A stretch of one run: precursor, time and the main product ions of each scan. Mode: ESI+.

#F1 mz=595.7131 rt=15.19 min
Ion m/z:
255.107; 256.115; 271.081; 313.146; 314.182
Intensity:
25; 3; 19; 100; 10

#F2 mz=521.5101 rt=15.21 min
Ion m/z:
239.074; 240.043; 298.354; 314.976; 445.241; 461.361; 462.400; 463.055; 475.144; 477.251; 479.417; 481.201; 504.098; 511.618
Intensity:
48; 15; 3; 4; 5; 100; 31; 3; 5; 6; 5; 3; 5; 6

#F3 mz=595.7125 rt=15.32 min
Ion m/z:
255.145; 271.124; 313.153; 314.171; 577.177
Intensity:
30; 22; 100; 11; 6

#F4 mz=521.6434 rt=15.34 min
Ion m/z:
198.085; 211.053; 239.059; 240.036; 391.242; 410.347; 421.332; 440.178; 441.366; 461.298; 462.348; 479.186; 489.366; 502.405; 503.319; 503.583; 504.355; 505.331
Intensity:
7; 10; 43; 15; 8; 15; 7; 9; 8; 100; 44; 11; 8; 8; 13; 8; 10; 11

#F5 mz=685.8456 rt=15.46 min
Ion m/z:
275.178; 401.241; 439.397; 447.181; 455.491; 501.366; 515.290; 563.928; 592.303; 604.336; 618.461; 625.214; 627.301; 639.815; 641.897; 668.234; 682.455; 683.409
Intensity:
62; 75; 57; 49; 51; 72; 100; 87; 62; 72; 77; 92; 47; 66; 49; 50; 73; 76

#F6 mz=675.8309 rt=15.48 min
Ion m/z:
263.034; 323.298; 336.156; 350.231; 354.191; 381.334; 391.174; 409.116; 419.157; 449.149; 541.315; 542.298; 563.303; 592.209; 632.317; 633.459; 641.074; 646.153
Intensity:
20; 19; 8; 8; 9; 6; 5; 6; 70; 7; 100; 21; 18; 5; 5; 6; 5; 5

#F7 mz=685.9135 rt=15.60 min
Ion m/z:
356.080; 363.211; 410.084; 429.358; 544.347; 545.298; 555.078; 569.482; 599.221; 600.270; 612.421; 614.210; 617.340; 640.019; 640.337; 643.263; 652.325; 667.393
Intensity:
57; 37; 53; 69; 47; 45; 46; 35; 100; 35; 52; 34; 40; 32; 88; 46; 32; 89

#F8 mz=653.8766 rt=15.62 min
Ion m/z:
271.138; 313.180; 314.202; 317.174; 329.179; 330.188; 371.202; 372.197; 373.224
Intensity:
10; 32; 5; 3; 29; 3; 100; 18; 6

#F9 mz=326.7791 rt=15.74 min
Ion m/z:
131.074; 184.185; 186.205; 187.213; 199.030; 230.029; 231.069; 246.030; 295.169
Intensity:
5; 5; 100; 10; 19; 5; 16; 4; 7

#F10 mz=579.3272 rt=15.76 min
Ion m/z:
295.166; 297.146; 305.142; 338.153; 375.193; 393.303; 405.296; 461.253; 519.366; 520.434; 521.370; 533.217; 534.188; 535.368; 559.241; 560.881; 570.428; 577.391
Intensity:
7; 52; 10; 14; 10; 7; 10; 11; 100; 34; 14; 21; 8; 6; 7; 11; 7; 10

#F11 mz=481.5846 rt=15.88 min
Ion m/z:
325.178; 326.196; 355.176; 356.193; 357.182
Intensity:
18; 4; 100; 22; 4

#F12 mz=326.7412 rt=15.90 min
Ion m/z:
131.093; 159.004; 184.154; 186.198; 191.097; 199.094; 200.043; 230.036; 231.033; 231.939; 239.241; 246.039; 253.053; 295.050; 308.236; 313.074
Intensity:
5; 3; 7; 100; 3; 22; 4; 7; 13; 3; 4; 4; 4; 7; 7; 4

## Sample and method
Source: Fungi
Mass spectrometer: amaZon X
Preparation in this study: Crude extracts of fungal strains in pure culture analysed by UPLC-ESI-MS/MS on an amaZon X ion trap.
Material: crude extract of pure fungal culture
Setting: root endosphere isolate
Method: UPLC-ESI-MS/MS, amaZon X
Project: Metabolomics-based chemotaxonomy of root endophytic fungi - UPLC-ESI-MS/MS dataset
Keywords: Endophytes, Fungi
